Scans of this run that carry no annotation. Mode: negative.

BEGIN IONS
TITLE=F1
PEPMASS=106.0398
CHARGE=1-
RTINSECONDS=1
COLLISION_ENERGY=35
106.0398 100
65.0132 14
64.0180 11
59.9953 1
79.0289 1
END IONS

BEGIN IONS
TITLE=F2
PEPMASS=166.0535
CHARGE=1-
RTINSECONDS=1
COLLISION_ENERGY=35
166.0534 100
79.9561 47
80.9639 4
END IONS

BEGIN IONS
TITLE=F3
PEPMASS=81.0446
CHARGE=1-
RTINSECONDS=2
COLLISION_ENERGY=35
81.0445 100
65.0132 20
64.0180 6
END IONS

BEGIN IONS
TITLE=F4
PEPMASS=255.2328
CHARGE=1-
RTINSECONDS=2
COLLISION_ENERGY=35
255.2325 100
END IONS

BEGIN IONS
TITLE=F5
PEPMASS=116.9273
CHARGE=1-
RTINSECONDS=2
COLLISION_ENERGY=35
116.9273 100
99.9245 19
90.0084 2
73.0282 1
END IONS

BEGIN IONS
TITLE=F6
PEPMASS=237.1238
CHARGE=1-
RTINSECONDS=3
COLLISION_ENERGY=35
237.1240 100
193.1339 6
221.1646 1
221.1529 1
210.0777 1
179.1072 1
147.0680 1
108.9325 1
END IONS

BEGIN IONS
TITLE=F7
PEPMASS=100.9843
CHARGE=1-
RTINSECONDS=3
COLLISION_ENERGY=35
56.9945 100
60.9918 38
58.0286 37
61.9872 33
84.9500 27
81.8815 20
63.9605 19
74.9925 19
63.0689 18
90.0907 18
END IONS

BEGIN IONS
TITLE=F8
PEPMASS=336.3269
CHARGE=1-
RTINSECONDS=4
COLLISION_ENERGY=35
336.3271 100
58.0285 4
61.9871 2
84.9499 2
228.0668 1
124.8479 1
274.8807 1
305.2536 1
123.9050 1
106.0477 1
END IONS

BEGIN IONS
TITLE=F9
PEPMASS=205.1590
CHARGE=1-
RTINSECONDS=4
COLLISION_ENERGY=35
205.1591 100
166.0534 3
56.9945 3
61.9870 1
189.1275 1
END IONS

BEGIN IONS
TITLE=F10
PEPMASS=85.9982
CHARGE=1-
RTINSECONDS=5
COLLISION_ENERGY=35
85.9983 100
62.9918 1
62.9482 1
78.0633 1
END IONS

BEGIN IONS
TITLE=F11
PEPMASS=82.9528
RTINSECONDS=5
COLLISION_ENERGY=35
82.9528 100
66.9579 5
END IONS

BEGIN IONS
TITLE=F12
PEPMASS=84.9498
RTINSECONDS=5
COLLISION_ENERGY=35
84.9499 100
68.9550 5
END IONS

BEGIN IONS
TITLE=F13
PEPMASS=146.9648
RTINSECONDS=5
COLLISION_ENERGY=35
61.9871 100
105.0446 1
146.9651 1
END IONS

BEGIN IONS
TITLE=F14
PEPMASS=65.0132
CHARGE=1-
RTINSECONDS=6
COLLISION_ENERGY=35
65.0133 100
64.0055 3
64.9690 1
END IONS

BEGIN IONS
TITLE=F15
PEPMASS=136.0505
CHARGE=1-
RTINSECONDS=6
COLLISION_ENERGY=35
63.9612 100
118.0398 89
136.0506 76
65.9973 64
64.9689 43
95.9750 41
61.0585 35
END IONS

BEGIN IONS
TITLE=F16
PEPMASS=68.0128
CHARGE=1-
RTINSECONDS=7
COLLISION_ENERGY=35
68.0129 100
50.0024 43
65.9973 3
END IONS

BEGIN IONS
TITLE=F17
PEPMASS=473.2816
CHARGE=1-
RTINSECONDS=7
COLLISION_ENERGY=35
473.2823 100
205.1592 8
457.2510 4
302.0350 1
61.9871 1
118.0750 1
198.9830 1
119.0315 1
112.0171 1
146.0065 1
END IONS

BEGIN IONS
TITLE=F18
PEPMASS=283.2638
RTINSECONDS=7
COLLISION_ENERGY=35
283.2641 100
END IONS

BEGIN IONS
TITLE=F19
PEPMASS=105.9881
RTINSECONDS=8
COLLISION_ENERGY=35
59.9953 100
65.0133 40
64.0180 33
105.9883 13
79.0289 3
END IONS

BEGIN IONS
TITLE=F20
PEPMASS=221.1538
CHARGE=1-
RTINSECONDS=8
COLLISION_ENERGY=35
221.1541 100
216.0895 4
164.0833 1
207.1380 1
121.0282 1
56.9945 1
127.0749 1
61.9871 1
203.9972 1
71.0488 1
END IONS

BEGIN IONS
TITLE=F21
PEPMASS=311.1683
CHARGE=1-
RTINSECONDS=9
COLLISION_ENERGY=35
311.1684 100
183.0113 18
188.9385 9
82.9528 6
204.9123 6
218.2170 4
206.9491 4
184.0192 3
166.0530 3
61.9871 2
END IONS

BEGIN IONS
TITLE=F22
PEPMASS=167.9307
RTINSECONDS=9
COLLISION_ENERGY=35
82.9529 100
61.9871 73
81.9519 11
167.9309 3
81.9603 1
END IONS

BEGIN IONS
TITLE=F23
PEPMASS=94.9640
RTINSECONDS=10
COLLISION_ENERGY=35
76.9687 100
78.9175 1
END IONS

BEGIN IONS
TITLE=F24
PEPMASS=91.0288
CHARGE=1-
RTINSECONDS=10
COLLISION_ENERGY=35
91.0289 100
74.9895 29
50.0024 22
75.9609 5
64.0180 4
59.9660 4
59.0126 2
78.0109 1
58.0572 1
END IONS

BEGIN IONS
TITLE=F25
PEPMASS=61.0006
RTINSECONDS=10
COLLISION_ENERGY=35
60.9918 100
END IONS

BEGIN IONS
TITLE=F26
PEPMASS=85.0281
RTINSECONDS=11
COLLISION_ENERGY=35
68.9550 100
85.0282 18
END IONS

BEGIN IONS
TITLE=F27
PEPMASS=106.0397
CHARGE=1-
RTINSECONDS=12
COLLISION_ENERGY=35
106.0398 100
59.9953 36
65.0133 15
64.0180 11
61.9872 1
83.0235 1
79.8696 1
END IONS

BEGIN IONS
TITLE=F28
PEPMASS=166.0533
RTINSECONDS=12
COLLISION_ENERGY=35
166.0534 100
79.9561 46
80.9639 4
END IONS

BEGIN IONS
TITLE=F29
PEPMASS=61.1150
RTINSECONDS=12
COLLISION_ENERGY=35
60.9918 100
END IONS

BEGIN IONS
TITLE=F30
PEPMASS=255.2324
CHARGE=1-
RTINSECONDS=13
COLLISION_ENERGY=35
255.2326 100
END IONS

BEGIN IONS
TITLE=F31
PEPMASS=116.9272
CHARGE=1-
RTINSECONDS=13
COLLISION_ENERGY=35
116.9273 100
99.9245 19
73.0282 1
90.0085 1
END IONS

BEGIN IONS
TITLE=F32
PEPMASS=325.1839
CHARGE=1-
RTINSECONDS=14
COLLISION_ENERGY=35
325.1843 100
183.0113 16
184.0194 2
216.0091 1
61.9872 1
102.0728 1
203.7683 1
73.0413 1
102.9810 1
132.1211 1
END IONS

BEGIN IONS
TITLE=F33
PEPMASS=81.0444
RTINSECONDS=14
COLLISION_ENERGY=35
81.0445 100
65.0133 19
64.0180 5
END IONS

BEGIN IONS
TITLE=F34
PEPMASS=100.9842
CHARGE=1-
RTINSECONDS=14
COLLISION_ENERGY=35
56.9945 100
60.9918 52
58.0286 24
84.9499 14
79.0359 12
57.9968 10
END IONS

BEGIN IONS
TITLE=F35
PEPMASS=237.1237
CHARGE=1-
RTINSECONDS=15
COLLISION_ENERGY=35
237.1240 100
193.1339 7
219.1140 2
150.1272 1
65.9151 1
143.8563 1
111.0354 1
144.9109 1
78.0299 1
166.0256 1
END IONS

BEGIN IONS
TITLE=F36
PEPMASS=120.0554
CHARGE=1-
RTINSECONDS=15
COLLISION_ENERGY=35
120.0555 100
61.9871 4
65.0133 4
79.0287 2
65.9971 2
106.0729 2
93.0445 2
116.9303 2
85.9144 2
END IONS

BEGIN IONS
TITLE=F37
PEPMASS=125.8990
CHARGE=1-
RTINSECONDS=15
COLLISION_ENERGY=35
125.8985 100
76.9634 3
88.8797 3
END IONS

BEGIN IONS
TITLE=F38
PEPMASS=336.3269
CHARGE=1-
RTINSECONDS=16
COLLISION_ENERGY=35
336.3271 100
84.9498 5
58.0286 5
224.7989 2
319.8141 2
185.0703 2
END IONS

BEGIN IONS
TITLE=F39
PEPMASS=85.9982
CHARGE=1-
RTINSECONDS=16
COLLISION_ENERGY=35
85.9982 100
74.9920 2
70.9375 2
75.0641 2
END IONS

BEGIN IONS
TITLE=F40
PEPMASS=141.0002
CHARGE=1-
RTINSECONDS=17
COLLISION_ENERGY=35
74.9925 100
63.9611 46
141.0004 40
94.9648 6
93.0334 6
END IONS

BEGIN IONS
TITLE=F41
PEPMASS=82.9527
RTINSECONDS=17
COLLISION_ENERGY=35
82.9528 100
66.9579 5
END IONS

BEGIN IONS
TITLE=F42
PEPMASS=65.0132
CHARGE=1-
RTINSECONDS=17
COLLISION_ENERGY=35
65.0133 100
64.0054 2
64.9690 1
64.9882 1
END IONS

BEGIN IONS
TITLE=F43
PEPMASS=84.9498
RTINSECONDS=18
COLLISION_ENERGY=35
84.9499 100
68.9550 5
END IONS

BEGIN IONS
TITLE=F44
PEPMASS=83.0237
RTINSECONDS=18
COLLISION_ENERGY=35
66.9580 100
83.0238 76
END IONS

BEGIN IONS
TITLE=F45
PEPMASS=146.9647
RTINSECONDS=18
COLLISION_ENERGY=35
61.9871 100
105.0445 2
119.0238 2
146.9650 1
65.0132 1
57.9744 1
END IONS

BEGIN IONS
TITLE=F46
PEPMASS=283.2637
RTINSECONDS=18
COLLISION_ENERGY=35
283.2639 100
END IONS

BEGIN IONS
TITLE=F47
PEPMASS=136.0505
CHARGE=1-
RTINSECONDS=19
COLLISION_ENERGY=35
136.0503 100
65.0131 42
118.0396 41
94.0397 35
96.0315 34
63.9611 34
65.9972 27
63.0419 24
85.9886 23
106.0395 22
END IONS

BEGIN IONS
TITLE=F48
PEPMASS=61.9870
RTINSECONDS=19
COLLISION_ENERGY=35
61.9871 100
61.9951 17
END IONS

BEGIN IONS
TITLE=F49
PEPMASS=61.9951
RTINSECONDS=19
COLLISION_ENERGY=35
61.9871 100
61.9951 18
END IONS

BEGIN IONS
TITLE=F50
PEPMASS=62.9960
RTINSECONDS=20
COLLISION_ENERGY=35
62.9961 100
60.9918 1
END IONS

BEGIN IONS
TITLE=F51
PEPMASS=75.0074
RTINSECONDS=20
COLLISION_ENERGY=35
75.0075 100
59.9660 9
72.0484 4
56.4010 3
65.4689 3
69.0406 3
58.3006 3
END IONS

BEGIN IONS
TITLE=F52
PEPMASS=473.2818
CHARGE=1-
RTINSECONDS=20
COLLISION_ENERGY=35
473.2824 100
205.1593 7
216.0955 5
457.2519 5
244.1494 1
60.0282 1
65.9738 1
337.3608 1
325.7470 1
151.0603 1
END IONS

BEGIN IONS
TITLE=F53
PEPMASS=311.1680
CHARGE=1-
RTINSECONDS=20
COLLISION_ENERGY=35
311.1684 100
188.9384 21
183.0111 17
204.9126 12
206.9493 8
82.9529 7
56.9945 5
166.0533 3
184.0188 2
250.9391 2
END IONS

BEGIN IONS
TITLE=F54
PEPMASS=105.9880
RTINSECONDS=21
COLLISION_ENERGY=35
59.9952 100
65.0132 63
64.0180 44
105.9881 12
66.9286 2
END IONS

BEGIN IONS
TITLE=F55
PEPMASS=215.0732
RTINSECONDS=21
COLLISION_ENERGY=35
215.0735 100
66.9648 22
149.1154 14
65.9570 11
147.0997 8
143.9996 5
93.0526 4
144.0079 4
142.9963 4
92.0493 3
END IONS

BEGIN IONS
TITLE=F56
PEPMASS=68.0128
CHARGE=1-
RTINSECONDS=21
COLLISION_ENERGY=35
68.0129 100
50.0024 35
65.9973 3
63.9058 1
60.5921 1
58.7434 1
51.8949 1
63.0963 1
END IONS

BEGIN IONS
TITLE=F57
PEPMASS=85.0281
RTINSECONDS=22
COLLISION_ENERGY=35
68.9550 100
85.0282 23
END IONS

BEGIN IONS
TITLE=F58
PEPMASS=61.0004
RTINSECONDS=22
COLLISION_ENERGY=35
60.9918 100
END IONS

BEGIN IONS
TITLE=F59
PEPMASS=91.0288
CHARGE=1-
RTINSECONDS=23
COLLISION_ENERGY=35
91.0289 100
50.0024 24
74.9895 19
64.0181 4
75.9609 3
59.0126 2
65.0133 2
59.9660 2
64.0054 1
54.9049 1
END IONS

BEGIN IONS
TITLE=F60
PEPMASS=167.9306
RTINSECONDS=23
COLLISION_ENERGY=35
82.9529 100
61.9871 73
81.9519 14
167.9309 3
81.9603 2
END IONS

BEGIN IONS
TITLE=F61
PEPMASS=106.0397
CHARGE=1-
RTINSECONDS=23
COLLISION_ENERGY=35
106.0398 100
59.9953 21
65.0133 13
64.0180 9
END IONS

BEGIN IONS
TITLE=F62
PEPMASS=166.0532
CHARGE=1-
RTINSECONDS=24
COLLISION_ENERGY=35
166.0533 100
79.9561 47
80.9639 4
END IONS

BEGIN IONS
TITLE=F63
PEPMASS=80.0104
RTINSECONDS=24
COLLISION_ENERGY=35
61.9693 100
64.7396 64
71.7706 62
68.7130 62
65.8923 62
64.8131 59
74.7058 58
65.1581 55
END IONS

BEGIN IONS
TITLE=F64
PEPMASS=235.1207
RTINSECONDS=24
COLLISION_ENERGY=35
235.1209 100
177.0912 33
218.0941 13
220.0972 5
217.0862 4
207.1383 4
217.1099 4
190.0993 3
220.1462 2
216.1025 1
END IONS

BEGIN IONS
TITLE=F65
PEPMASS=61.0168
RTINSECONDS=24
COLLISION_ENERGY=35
60.9918 100
END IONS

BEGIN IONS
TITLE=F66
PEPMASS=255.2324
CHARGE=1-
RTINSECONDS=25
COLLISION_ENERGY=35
255.2328 100
END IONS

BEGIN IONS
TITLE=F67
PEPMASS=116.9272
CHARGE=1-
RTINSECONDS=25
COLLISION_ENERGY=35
116.9274 100
99.9246 19
90.0085 1
73.0282 1
END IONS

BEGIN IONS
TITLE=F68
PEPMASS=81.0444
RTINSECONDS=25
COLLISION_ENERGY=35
81.0445 100
65.0132 18
64.0180 5
END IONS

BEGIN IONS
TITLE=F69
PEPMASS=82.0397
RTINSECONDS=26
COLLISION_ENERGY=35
82.0397 100
66.9579 54
65.9973 11
66.0085 9
66.0167 6
64.0180 5
END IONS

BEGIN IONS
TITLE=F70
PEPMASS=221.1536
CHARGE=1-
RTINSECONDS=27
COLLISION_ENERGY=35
221.1541 100
56.9945 3
207.1383 1
164.0834 1
72.9683 1
127.0753 1
151.0753 1
134.0366 1
51.9029 1
END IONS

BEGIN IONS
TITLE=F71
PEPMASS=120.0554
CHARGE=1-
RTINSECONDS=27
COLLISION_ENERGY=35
120.0555 100
61.9871 5
79.0289 4
65.0131 3
93.9750 2
65.9972 2
65.9542 2
END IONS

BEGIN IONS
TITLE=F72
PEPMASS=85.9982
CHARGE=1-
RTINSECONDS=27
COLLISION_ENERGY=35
85.9983 100
51.9361 2
62.9923 2
END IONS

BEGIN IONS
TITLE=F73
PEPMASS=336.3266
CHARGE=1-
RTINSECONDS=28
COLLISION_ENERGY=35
336.3273 100
58.0285 5
84.9499 5
223.0543 3
223.0440 2
234.0947 2
215.8364 2
86.0566 2
209.9111 2
247.0876 2
END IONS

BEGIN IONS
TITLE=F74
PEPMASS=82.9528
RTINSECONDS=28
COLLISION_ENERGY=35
82.9529 100
66.9580 5
END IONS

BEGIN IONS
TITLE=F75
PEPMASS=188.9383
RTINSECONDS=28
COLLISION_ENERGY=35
188.9385 100
56.9945 89
82.9528 54
59.9840 13
147.0665 3
162.9592 3
106.0399 2
82.0399 2
114.9634 2
103.0580 2
END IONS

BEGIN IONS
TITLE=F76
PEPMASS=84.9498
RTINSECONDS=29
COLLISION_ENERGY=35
84.9499 100
68.9550 5
END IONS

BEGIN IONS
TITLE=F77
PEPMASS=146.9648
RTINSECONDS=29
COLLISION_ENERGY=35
61.9871 100
119.0240 3
105.0444 2
91.0290 1
END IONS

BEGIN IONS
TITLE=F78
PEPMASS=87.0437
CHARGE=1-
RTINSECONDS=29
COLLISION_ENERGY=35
87.0438 100
78.7281 3
53.7560 3
END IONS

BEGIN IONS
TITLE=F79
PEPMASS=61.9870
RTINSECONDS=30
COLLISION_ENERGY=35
61.9871 100
61.9951 20
END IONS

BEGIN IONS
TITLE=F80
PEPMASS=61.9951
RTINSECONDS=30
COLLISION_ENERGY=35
61.9871 100
61.9951 20
END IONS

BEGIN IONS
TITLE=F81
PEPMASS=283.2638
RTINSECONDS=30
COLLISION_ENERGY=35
283.2639 100
END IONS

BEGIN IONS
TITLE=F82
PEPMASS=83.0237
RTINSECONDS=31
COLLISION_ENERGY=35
83.0238 100
66.9579 94
END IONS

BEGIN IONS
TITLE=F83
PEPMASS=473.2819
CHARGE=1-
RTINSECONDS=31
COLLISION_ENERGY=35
473.2823 100
205.1591 7
457.2509 4
416.8411 1
351.2804 1
273.2577 1
325.8730 1
END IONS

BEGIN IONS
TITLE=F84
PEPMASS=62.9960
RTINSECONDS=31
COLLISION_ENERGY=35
62.9961 100
60.9919 1
END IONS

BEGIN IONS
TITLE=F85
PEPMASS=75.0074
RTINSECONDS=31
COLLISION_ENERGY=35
75.0075 100
59.9661 14
68.6183 5
68.7357 4
56.7708 4
58.6710 3
70.5280 3
57.9923 3
END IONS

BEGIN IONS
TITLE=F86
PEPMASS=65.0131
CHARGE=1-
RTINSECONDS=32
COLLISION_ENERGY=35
65.0133 100
64.0054 3
64.9691 1
END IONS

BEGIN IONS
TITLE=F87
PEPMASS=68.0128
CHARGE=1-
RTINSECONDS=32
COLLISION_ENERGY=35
68.0129 100
50.0024 43
65.9973 3
56.8804 2
63.7722 1
55.0118 1
57.7951 1
END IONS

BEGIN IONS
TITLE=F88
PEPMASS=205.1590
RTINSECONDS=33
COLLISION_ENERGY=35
205.1590 100
56.9945 9
166.0533 3
59.9840 2
189.1277 1
82.9527 1
72.9684 1
END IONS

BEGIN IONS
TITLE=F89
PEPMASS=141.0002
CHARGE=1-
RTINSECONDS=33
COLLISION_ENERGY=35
74.9925 100
63.9612 62
141.0004 53
116.9174 8
55.8998 8
END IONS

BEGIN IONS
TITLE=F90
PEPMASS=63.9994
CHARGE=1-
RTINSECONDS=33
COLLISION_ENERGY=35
63.9994 100
50.0314 3
END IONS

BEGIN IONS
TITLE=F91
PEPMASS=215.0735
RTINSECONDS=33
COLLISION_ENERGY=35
215.0735 100
66.9648 22
149.1154 13
65.9570 11
147.0998 8
143.9998 6
93.0526 4
142.9962 4
144.0075 4
92.0493 3
END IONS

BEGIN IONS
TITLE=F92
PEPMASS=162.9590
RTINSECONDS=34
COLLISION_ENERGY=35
56.9945 100
122.9663 36
140.9770 28
121.0507 18
162.9589 10
61.9870 5
136.0504 3
82.0398 3
118.9914 2
100.9846 2
END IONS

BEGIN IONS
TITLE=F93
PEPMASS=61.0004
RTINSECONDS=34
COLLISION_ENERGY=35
60.9918 100
END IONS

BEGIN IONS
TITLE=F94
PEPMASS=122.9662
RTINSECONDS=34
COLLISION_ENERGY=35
81.0444 100
56.9945 91
82.0285 36
82.9529 33
59.9840 28
58.0286 27
100.1113 14
END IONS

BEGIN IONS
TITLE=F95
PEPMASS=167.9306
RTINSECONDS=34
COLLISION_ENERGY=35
82.9528 100
61.9871 69
81.9518 17
167.9308 3
END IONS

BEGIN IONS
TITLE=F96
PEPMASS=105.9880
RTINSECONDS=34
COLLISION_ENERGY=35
65.0132 100
59.9953 94
64.0180 78
105.9881 13
79.0288 7
END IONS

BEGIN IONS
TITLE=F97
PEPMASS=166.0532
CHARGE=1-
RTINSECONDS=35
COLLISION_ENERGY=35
166.0534 100
79.9561 47
80.9639 3
END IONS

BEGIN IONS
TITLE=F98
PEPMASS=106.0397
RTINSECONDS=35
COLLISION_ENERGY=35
106.0398 100
59.9953 19
65.0132 14
64.0180 10
79.0289 1
END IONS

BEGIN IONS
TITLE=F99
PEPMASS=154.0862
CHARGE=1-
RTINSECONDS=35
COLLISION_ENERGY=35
154.0863 100
66.0085 4
127.0750 4
74.9650 3
52.0180 3
110.1081 3
108.9727 2
END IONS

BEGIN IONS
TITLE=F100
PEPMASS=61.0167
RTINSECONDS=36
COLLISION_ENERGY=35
60.9918 100
END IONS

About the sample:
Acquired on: Q Exactive
Sample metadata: material: marine particulate matter on filter; method: HILIC negative mode DDA; treatment: 13C7,15N-labelled homarine; time: 48 hours; setting: Puget Sound seawater, 8 m depth, summer; latitude and longitude as deposited: 48.15 N, 123.01 W; dose: 90 nM
Dataset: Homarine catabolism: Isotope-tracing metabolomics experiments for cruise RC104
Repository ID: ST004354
